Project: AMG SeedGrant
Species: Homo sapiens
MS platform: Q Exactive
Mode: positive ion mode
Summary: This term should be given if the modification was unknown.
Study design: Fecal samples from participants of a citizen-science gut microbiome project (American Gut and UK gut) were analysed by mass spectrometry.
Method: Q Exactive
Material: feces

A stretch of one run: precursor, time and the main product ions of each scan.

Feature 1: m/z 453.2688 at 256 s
{89.060, 9}, {125.096, 3}, {133.086, 6}, {177.112, 3}, {215.128, 100}, {259.154, 13}, {303.180, 11}, {347.206, 6}, {391.232, 2}, {435.258, 14}

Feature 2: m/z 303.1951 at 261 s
{81.070, 5}, {117.070, 9}, {159.117, 9}, {199.148, 20}, {227.143, 26}, {239.179, 30}, {245.153, 11}, {257.190, 100}, {285.184, 58}, {303.195, 76}

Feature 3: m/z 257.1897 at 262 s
{81.070, 10}, {97.065, 7}, {137.096, 6}, {157.101, 6}, {159.117, 28}, {161.132, 9}, {197.132, 14}, {199.148, 18}, {239.179, 46}, {257.190, 100}

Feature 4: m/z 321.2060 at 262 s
{117.070, 12}, {159.117, 10}, {168.102, 7}, {199.148, 21}, {227.143, 24}, {239.179, 32}, {245.153, 10}, {257.190, 100}, {285.185, 51}, {303.195, 27}

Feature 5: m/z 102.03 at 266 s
{79.018, 100}, {84.045, 3}, {88.024, 81}, {97.008, 3}, {97.029, 5}

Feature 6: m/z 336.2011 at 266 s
{79.055, 13}, {81.070, 12}, {83.050, 27}, {93.070, 37}, {95.086, 100}, {109.101, 14}, {121.101, 58}, {139.112, 67}, {199.133, 71}, {259.154, 55}

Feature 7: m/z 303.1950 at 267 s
{117.070, 8}, {159.116, 9}, {199.148, 20}, {227.143, 27}, {239.179, 32}, {245.153, 11}, {257.190, 100}, {267.174, 13}, {285.184, 70}, {303.195, 100}

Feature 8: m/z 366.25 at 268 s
{164.152, 2}, {199.133, 100}, {229.143, 11}, {243.159, 9}, {246.122, 4}, {331.211, 25}

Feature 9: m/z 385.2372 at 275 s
{89.060, 13}, {103.039, 7}, {133.086, 7}, {145.101, 8}, {321.221, 30}, {331.202, 8}, {339.232, 100}, {349.215, 24}, {367.227, 49}, {385.233, 34}

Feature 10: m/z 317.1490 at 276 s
{152.071, 4}, {229.133, 55}, {243.149, 4}, {255.149, 12}, {257.128, 28}, {263.164, 4}, {271.144, 56}, {289.154, 100}, {299.139, 81}, {317.149, 67}

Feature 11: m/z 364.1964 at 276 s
{107.086, 32}, {121.101, 13}, {131.086, 4}, {149.096, 45}, {167.106, 43}, {185.117, 4}, {227.127, 100}, {287.149, 10}, {293.210, 5}, {311.223, 4}

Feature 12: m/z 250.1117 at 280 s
{182.049, 74}, {194.049, 14}, {250.112, 100}

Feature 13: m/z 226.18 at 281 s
{81.070, 10}, {83.086, 7}, {95.086, 7}, {107.086, 9}, {121.101, 6}, {163.148, 20}, {180.175, 42}, {181.158, 8}, {198.185, 8}, {226.180, 100}

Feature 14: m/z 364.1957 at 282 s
{107.086, 34}, {121.101, 13}, {131.085, 3}, {149.096, 41}, {167.106, 45}, {185.117, 4}, {227.127, 100}, {287.149, 11}

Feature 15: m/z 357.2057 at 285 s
{121.065, 31}, {135.080, 20}, {147.080, 20}, {173.096, 9}, {177.127, 11}, {203.143, 11}, {265.158, 40}, {293.189, 26}, {311.200, 22}, {339.195, 100}

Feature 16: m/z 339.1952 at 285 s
{121.065, 86}, {135.080, 47}, {147.080, 53}, {173.096, 26}, {177.127, 25}, {203.143, 22}, {265.158, 65}, {293.189, 50}, {311.200, 25}, {339.196, 100}

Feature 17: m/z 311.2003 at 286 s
{121.065, 13}, {135.080, 15}, {137.096, 8}, {147.080, 16}, {173.096, 7}, {177.127, 10}, {203.143, 9}, {253.158, 8}, {293.189, 33}, {311.200, 100}

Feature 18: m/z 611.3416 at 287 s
{81.034, 2}, {89.060, 5}, {108.081, 3}, {133.086, 4}, {150.091, 9}, {168.102, 52}, {275.175, 16}, {293.185, 100}, {593.334, 3}, {611.344, 23}

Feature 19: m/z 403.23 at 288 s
{149.023, 2}, {193.049, 28}, {237.075, 10}, {339.231, 3}, {341.066, 3}, {359.076, 5}, {367.227, 2}, {385.092, 16}, {385.234, 2}, {403.230, 100}

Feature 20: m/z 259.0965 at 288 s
{121.065, 20}, {137.060, 6}, {149.060, 100}, {165.055, 22}, {213.091, 3}, {216.091, 5}, {241.085, 5}, {259.095, 19}

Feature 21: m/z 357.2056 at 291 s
{121.065, 29}, {135.080, 16}, {147.080, 20}, {177.127, 10}, {203.143, 11}, {265.158, 38}, {293.189, 26}, {311.200, 27}, {339.195, 100}, {357.204, 15}

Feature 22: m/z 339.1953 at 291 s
{121.065, 87}, {135.080, 41}, {147.080, 61}, {173.096, 24}, {177.127, 25}, {203.143, 19}, {265.158, 63}, {293.189, 56}, {311.200, 31}, {339.198, 100}

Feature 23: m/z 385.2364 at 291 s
{193.050, 10}, {197.132, 12}, {211.148, 9}, {303.209, 14}, {321.221, 40}, {331.205, 12}, {339.231, 69}, {349.216, 57}, {367.226, 100}, {385.234, 55}

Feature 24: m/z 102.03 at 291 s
{79.018, 100}, {84.045, 2}, {88.024, 64}, {97.029, 3}

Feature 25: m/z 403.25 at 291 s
{193.049, 13}, {197.133, 6}, {257.154, 7}, {303.210, 8}, {321.221, 30}, {331.206, 6}, {339.231, 62}, {349.216, 49}, {367.226, 100}, {385.236, 79}

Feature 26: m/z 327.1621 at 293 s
{89.060, 71}, {97.102, 13}, {107.049, 35}, {133.086, 66}, {147.080, 16}, {177.112, 19}, {185.027, 37}, {199.043, 17}, {309.151, 100}, {327.163, 74}

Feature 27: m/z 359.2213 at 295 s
{97.065, 8}, {109.065, 10}, {109.101, 3}, {233.153, 2}, {267.174, 4}, {285.184, 3}, {295.205, 15}, {313.216, 42}, {341.210, 10}, {359.221, 100}

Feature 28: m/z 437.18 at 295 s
{89.060, 1}, {91.055, 2}, {119.086, 3}, {133.086, 2}, {175.112, 8}, {235.133, 25}, {317.136, 16}, {377.157, 61}, {437.177, 100}

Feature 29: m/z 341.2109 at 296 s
{119.086, 7}, {133.101, 6}, {171.117, 14}, {253.195, 7}, {267.174, 17}, {271.205, 10}, {277.194, 8}, {295.205, 53}, {313.216, 100}, {341.213, 13}

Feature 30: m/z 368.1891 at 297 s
{93.070, 1}, {116.070, 7}, {132.011, 13}, {143.107, 2}, {187.147, 2}, {192.032, 4}, {262.162, 3}, {308.168, 22}, {322.183, 19}, {368.188, 100}
